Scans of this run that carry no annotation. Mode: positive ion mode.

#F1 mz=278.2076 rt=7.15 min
mz 151.0556 intens 3, mz 166.0850 intens 41, mz 167.0866 intens 5, mz 174.1644 intens 1, mz 221.1095 intens 3, mz 233.0504 intens 4, mz 240.9115 intens 3, mz 269.1423 intens 3, mz 272.8773 intens 3, mz 278.2083 intens 100

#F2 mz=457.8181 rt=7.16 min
mz 97.0980 intens 23, mz 129.0507 intens 22, mz 173.1131 intens 24, mz 182.9739 intens 33, mz 282.9073 intens 27, mz 376.2951 intens 22, mz 383.2686 intens 95, mz 384.2997 intens 29, mz 428.8484 intens 29, mz 455.3301 intens 100

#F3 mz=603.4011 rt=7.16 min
mz 133.0830 intens 12, mz 145.0946 intens 13, mz 177.1121 intens 13, mz 187.1408 intens 11, mz 233.0480 intens 18, mz 311.2939 intens 13, mz 437.2763 intens 11, mz 541.1907 intens 12, mz 584.7994 intens 12, mz 603.4046 intens 100

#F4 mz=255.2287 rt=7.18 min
mz 125.0961 intens 47, mz 143.1068 intens 29, mz 157.1188 intens 22, mz 171.1810 intens 25, mz 215.1344 intens 18, mz 219.2112 intens 58, mz 220.2164 intens 22, mz 237.2204 intens 100, mz 238.2212 intens 18, mz 239.1429 intens 19

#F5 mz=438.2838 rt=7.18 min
mz 161.1250 intens 68, mz 195.1179 intens 84, mz 228.0957 intens 75, mz 240.1478 intens 83, mz 330.2495 intens 66, mz 332.2477 intens 69, mz 350.3438 intens 68, mz 354.1672 intens 68, mz 387.2500 intens 72, mz 409.1486 intens 100

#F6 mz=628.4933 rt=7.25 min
mz 89.0590 intens 4, mz 133.0870 intens 15, mz 177.1112 intens 3, mz 329.3092 intens 3, mz 479.3593 intens 3, mz 545.3976 intens 4, mz 610.9064 intens 3, mz 611.4722 intens 29, mz 612.4697 intens 13, mz 628.4975 intens 100

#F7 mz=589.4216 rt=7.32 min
mz 283.2610 intens 19, mz 298.1690 intens 20, mz 307.1536 intens 17, mz 504.2962 intens 17, mz 517.3749 intens 40, mz 557.4111 intens 18, mz 559.3785 intens 47, mz 560.3826 intens 19, mz 581.6862 intens 19, mz 589.4195 intens 100

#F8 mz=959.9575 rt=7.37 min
mz 357.1968 intens 15, mz 363.2061 intens 16, mz 538.2861 intens 18, mz 553.3436 intens 18, mz 615.4671 intens 18, mz 637.1851 intens 16, mz 650.8854 intens 31, mz 798.5693 intens 21, mz 957.9815 intens 33, mz 959.9657 intens 100

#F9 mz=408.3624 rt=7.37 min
mz 133.0836 intens 27, mz 195.1193 intens 77, mz 234.9065 intens 27, mz 337.2006 intens 27, mz 363.8185 intens 25, mz 391.3499 intens 91, mz 391.3804 intens 54, mz 392.3470 intens 100, mz 393.3567 intens 53, mz 406.3479 intens 26

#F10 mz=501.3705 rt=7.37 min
mz 157.1036 intens 35, mz 227.1274 intens 35, mz 283.2785 intens 29, mz 301.2088 intens 29, mz 347.2487 intens 29, mz 350.8673 intens 38, mz 423.1898 intens 35, mz 490.2278 intens 34, mz 499.2834 intens 34, mz 501.3695 intens 100

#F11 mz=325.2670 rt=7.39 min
mz 112.9961 intens 4, mz 243.1548 intens 6, mz 271.8816 intens 11, mz 285.9197 intens 10, mz 291.1075 intens 5, mz 325.2696 intens 100

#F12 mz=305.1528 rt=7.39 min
mz 97.0953 intens 12, mz 181.0379 intens 14, mz 195.1228 intens 14, mz 247.1792 intens 9, mz 258.8204 intens 8, mz 259.1580 intens 11, mz 286.1725 intens 15, mz 293.0698 intens 11, mz 294.1173 intens 10, mz 305.1546 intens 100

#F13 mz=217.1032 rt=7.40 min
mz 133.9291 intens 19, mz 194.9594 intens 21, mz 217.1037 intens 100

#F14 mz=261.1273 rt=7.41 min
mz 104.9546 intens 7, mz 106.8748 intens 4, mz 148.0491 intens 7, mz 237.8881 intens 11, mz 249.8987 intens 5, mz 261.1308 intens 100

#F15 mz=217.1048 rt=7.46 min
mz 186.6418 intens 12, mz 217.1046 intens 100

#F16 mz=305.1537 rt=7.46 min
mz 175.0577 intens 5, mz 193.0370 intens 12, mz 259.1227 intens 8, mz 295.0951 intens 7, mz 303.1989 intens 7, mz 305.1568 intens 100

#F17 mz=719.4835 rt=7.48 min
mz 95.0841 intens 6, mz 133.0883 intens 7, mz 193.0640 intens 5, mz 275.1535 intens 5, mz 283.2499 intens 4, mz 510.3447 intens 4, mz 521.7621 intens 5, mz 531.6581 intens 8, mz 567.2864 intens 4, mz 719.4898 intens 100

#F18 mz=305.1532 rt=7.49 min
mz 109.1005 intens 100, mz 164.9177 intens 75, mz 223.0651 intens 91, mz 223.1087 intens 88, mz 249.0715 intens 79, mz 299.8969 intens 57, mz 303.1689 intens 88

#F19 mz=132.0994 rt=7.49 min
mz 86.0931 intens 13, mz 87.1022 intens 31, mz 106.0108 intens 17, mz 112.0185 intens 23, mz 113.9602 intens 15, mz 127.8667 intens 3, mz 132.0988 intens 100

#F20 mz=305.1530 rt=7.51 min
mz 80.9457 intens 52, mz 198.1847 intens 100, mz 244.8780 intens 71, mz 286.8566 intens 63, mz 288.8955 intens 10

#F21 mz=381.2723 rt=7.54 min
mz 155.9870 intens 3, mz 159.1234 intens 16, mz 176.9773 intens 10, mz 213.0348 intens 14, mz 245.0675 intens 12, mz 280.2132 intens 7, mz 294.1906 intens 16, mz 339.2785 intens 20, mz 381.2739 intens 100

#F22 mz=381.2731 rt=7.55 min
mz 162.9661 intens 12, mz 173.1182 intens 9, mz 222.9224 intens 17, mz 232.8061 intens 13, mz 340.2924 intens 8, mz 361.8318 intens 16, mz 379.3048 intens 10, mz 381.2761 intens 100

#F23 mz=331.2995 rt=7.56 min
mz 95.0179 intens 16, mz 162.9209 intens 25, mz 189.0125 intens 19, mz 190.9691 intens 18, mz 207.0081 intens 23, mz 286.7712 intens 15, mz 302.1602 intens 15, mz 306.8819 intens 16, mz 313.2900 intens 36, mz 331.3005 intens 100

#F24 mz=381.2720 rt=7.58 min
mz 117.1016 intens 12, mz 173.0225 intens 9, mz 200.9277 intens 9, mz 254.0522 intens 7, mz 322.8473 intens 9, mz 381.2757 intens 100

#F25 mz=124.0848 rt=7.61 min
mz 84.0546 intens 15, mz 124.0859 intens 100

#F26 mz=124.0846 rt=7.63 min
mz 124.0857 intens 100, mz 124.1247 intens 9

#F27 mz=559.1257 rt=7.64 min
mz 189.1170 intens 22, mz 194.0426 intens 12, mz 216.9149 intens 18, mz 297.1598 intens 17, mz 303.1046 intens 15, mz 413.2946 intens 16, mz 428.2728 intens 25, mz 492.3686 intens 16, mz 557.3865 intens 16, mz 559.1302 intens 100

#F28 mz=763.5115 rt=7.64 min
mz 331.1083 intens 6, mz 381.2763 intens 6, mz 481.1483 intens 9, mz 643.2195 intens 8, mz 708.4548 intens 8, mz 740.6795 intens 7, mz 750.7207 intens 6, mz 761.2298 intens 6, mz 761.5018 intens 10, mz 763.5219 intens 100

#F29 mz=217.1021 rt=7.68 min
mz 80.9463 intens 10, mz 184.0735 intens 13, mz 217.1050 intens 100

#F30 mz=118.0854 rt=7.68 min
mz 100.0231 intens 21, mz 118.0872 intens 100

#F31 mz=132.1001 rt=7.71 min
mz 98.9636 intens 21, mz 99.5157 intens 31, mz 99.5859 intens 19, mz 108.5162 intens 46, mz 112.0162 intens 25, mz 132.1003 intens 100

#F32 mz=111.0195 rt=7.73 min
mz 108.5172 intens 100

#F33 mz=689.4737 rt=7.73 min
mz 227.1789 intens 3, mz 300.1099 intens 3, mz 399.1288 intens 4, mz 405.2052 intens 4, mz 414.9856 intens 3, mz 431.2535 intens 3, mz 482.3164 intens 3, mz 659.4268 intens 6, mz 687.3834 intens 3, mz 689.4800 intens 100

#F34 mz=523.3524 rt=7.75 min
mz 254.1073 intens 68, mz 283.2660 intens 100, mz 304.8509 intens 48, mz 331.1782 intens 41, mz 376.8661 intens 71, mz 400.9839 intens 49, mz 436.1263 intens 63, mz 459.2992 intens 75, mz 498.5007 intens 39, mz 508.0050 intens 45

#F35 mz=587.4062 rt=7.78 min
mz 85.0284 intens 11, mz 177.1079 intens 11, mz 248.8538 intens 11, mz 323.7839 intens 12, mz 331.2203 intens 11, mz 358.8146 intens 11, mz 402.2387 intens 20, mz 522.7834 intens 12, mz 585.4417 intens 13, mz 587.4148 intens 100

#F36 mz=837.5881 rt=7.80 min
mz 125.1321 intens 6, mz 148.0002 intens 4, mz 200.1646 intens 3, mz 404.0428 intens 5, mz 557.4207 intens 3, mz 744.9973 intens 4, mz 833.6810 intens 4, mz 835.5696 intens 5, mz 836.0254 intens 4, mz 837.5901 intens 100

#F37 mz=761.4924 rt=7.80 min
mz 207.1387 intens 9, mz 327.2217 intens 9, mz 400.8529 intens 9, mz 619.4036 intens 18, mz 621.4070 intens 10, mz 661.4113 intens 100, mz 662.4164 intens 39, mz 729.4683 intens 29, mz 731.4846 intens 9, mz 761.5007 intens 72

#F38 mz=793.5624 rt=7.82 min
mz 169.0791 intens 2, mz 283.1928 intens 2, mz 341.0490 intens 2, mz 357.2772 intens 2, mz 452.7910 intens 3, mz 545.4199 intens 3, mz 653.4871 intens 2, mz 725.1514 intens 2, mz 791.5697 intens 3, mz 793.5634 intens 100

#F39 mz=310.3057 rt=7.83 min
mz 109.0993 intens 14, mz 123.1186 intens 20, mz 137.0938 intens 17, mz 163.1534 intens 10, mz 164.9046 intens 13, mz 183.1719 intens 16, mz 183.8540 intens 11, mz 262.8611 intens 17, mz 293.2935 intens 14, mz 310.3090 intens 100

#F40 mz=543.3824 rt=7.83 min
mz 182.9922 intens 8, mz 193.1173 intens 8, mz 203.1809 intens 7, mz 205.1919 intens 7, mz 236.9892 intens 7, mz 336.2907 intens 7, mz 378.8625 intens 7, mz 428.3861 intens 7, mz 523.1319 intens 8, mz 543.3841 intens 100

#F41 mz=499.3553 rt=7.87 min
mz 245.1523 intens 4, mz 372.8022 intens 7, mz 387.2798 intens 9, mz 398.7589 intens 5, mz 442.3524 intens 6, mz 464.8652 intens 9, mz 465.7689 intens 7, mz 480.1682 intens 7, mz 497.3497 intens 8, mz 499.3614 intens 100

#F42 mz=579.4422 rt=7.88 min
mz 171.1039 intens 12, mz 252.1465 intens 9, mz 285.1726 intens 13, mz 311.2930 intens 100, mz 312.2957 intens 21, mz 323.1467 intens 9, mz 473.3936 intens 10, mz 514.7578 intens 9, mz 521.2941 intens 11, mz 579.4497 intens 17

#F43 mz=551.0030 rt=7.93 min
mz 85.0999 intens 33, mz 269.2651 intens 34, mz 314.3136 intens 33, mz 328.2255 intens 35, mz 357.3350 intens 63, mz 358.3401 intens 36, mz 526.5125 intens 46, mz 527.9923 intens 34, mz 536.9962 intens 100, mz 549.3719 intens 56

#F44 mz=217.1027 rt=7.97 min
mz 134.0730 intens 15, mz 137.1370 intens 5, mz 172.0835 intens 19, mz 217.1027 intens 100

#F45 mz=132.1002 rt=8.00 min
mz 86.0996 intens 50, mz 98.0119 intens 17, mz 109.0160 intens 33, mz 111.0196 intens 20, mz 111.8429 intens 17, mz 115.9642 intens 23, mz 120.0247 intens 42, mz 121.0265 intens 35, mz 132.0984 intens 100

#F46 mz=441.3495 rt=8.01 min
mz 153.1236 intens 3, mz 163.9025 intens 4, mz 172.0186 intens 6, mz 184.8967 intens 5, mz 242.9101 intens 4, mz 282.8285 intens 5, mz 284.8303 intens 5, mz 411.2975 intens 2, mz 424.0039 intens 3, mz 441.3511 intens 100

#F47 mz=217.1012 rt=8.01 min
mz 145.8404 intens 4, mz 177.1116 intens 18, mz 200.9272 intens 20, mz 217.1033 intens 100

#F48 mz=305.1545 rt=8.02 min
mz 267.0500 intens 7, mz 290.2803 intens 2, mz 305.1567 intens 100

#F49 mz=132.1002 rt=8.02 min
mz 100.9600 intens 25, mz 101.0037 intens 17, mz 101.9619 intens 15, mz 104.9487 intens 14, mz 115.9659 intens 8, mz 132.1010 intens 100

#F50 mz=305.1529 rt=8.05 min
mz 162.9090 intens 14, mz 224.8599 intens 11, mz 243.8883 intens 14, mz 249.9031 intens 10, mz 285.2739 intens 13, mz 285.8163 intens 10, mz 286.8340 intens 12, mz 286.8879 intens 13, mz 287.2322 intens 17, mz 305.1540 intens 100

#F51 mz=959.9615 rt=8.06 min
mz 253.1398 intens 28, mz 300.8738 intens 35, mz 346.9183 intens 30, mz 362.8513 intens 27, mz 370.7836 intens 24, mz 666.4984 intens 25, mz 956.9220 intens 40, mz 957.4355 intens 39, mz 958.4573 intens 26, mz 959.9748 intens 100

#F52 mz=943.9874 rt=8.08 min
mz 419.8547 intens 8, mz 431.1010 intens 9, mz 465.3712 intens 9, mz 512.3953 intens 7, mz 609.4376 intens 8, mz 609.7682 intens 7, mz 658.6465 intens 9, mz 907.0740 intens 10, mz 941.0988 intens 8, mz 943.9944 intens 100

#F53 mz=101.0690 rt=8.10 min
mz 101.0690 intens 100, mz 101.0883 intens 14

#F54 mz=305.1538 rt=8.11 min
mz 106.0660 intens 12, mz 163.9104 intens 11, mz 176.9742 intens 6, mz 208.2106 intens 9, mz 224.8618 intens 8, mz 246.2471 intens 3, mz 262.1175 intens 7, mz 281.8989 intens 17, mz 284.9197 intens 5, mz 305.1553 intens 100

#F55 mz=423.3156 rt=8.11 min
mz 197.1405 intens 42, mz 220.9356 intens 80, mz 224.0632 intens 59, mz 241.9150 intens 72, mz 273.1753 intens 100, mz 287.9184 intens 18, mz 308.9048 intens 80, mz 361.1622 intens 55, mz 393.8231 intens 86, mz 421.3150 intens 69

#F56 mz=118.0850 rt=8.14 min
mz 118.0858 intens 100, mz 118.1057 intens 16, mz 118.1319 intens 12

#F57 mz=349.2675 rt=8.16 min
mz 81.0696 intens 20, mz 180.8698 intens 16, mz 209.1100 intens 13, mz 236.9064 intens 15, mz 312.8905 intens 8, mz 322.9139 intens 21, mz 331.2927 intens 25, mz 333.3146 intens 15, mz 347.2882 intens 15, mz 349.2698 intens 100

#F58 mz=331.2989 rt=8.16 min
mz 100.0594 intens 40, mz 164.9029 intens 20, mz 242.8401 intens 37, mz 267.8750 intens 33, mz 285.8086 intens 34, mz 291.8958 intens 41, mz 313.2894 intens 38, mz 328.1049 intens 27, mz 329.2411 intens 30, mz 331.3021 intens 100

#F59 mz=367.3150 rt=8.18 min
mz 184.8903 intens 9, mz 365.2028 intens 6, mz 367.3113 intens 100

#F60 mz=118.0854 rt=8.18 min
mz 98.8224 intens 2, mz 115.5221 intens 15, mz 118.0843 intens 100

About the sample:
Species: Homo sapiens
MS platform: maXis
Preparation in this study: Skin swabbed with moist swab (50% ethanol), extracted in ethanol-water 1:1, internal standards sulfadimethoxine and sulfachloropyridazine; reverse phase C18, ESI positive, maXis QTOF.
Sample: extract: ethanol-water 1:1; clinical group: healthy; method: C18 reverse phase, ESI positive, maXis; material: facial skin swab
Dataset: Shiseido skin samples
Keywords: skin, beauty products
Repository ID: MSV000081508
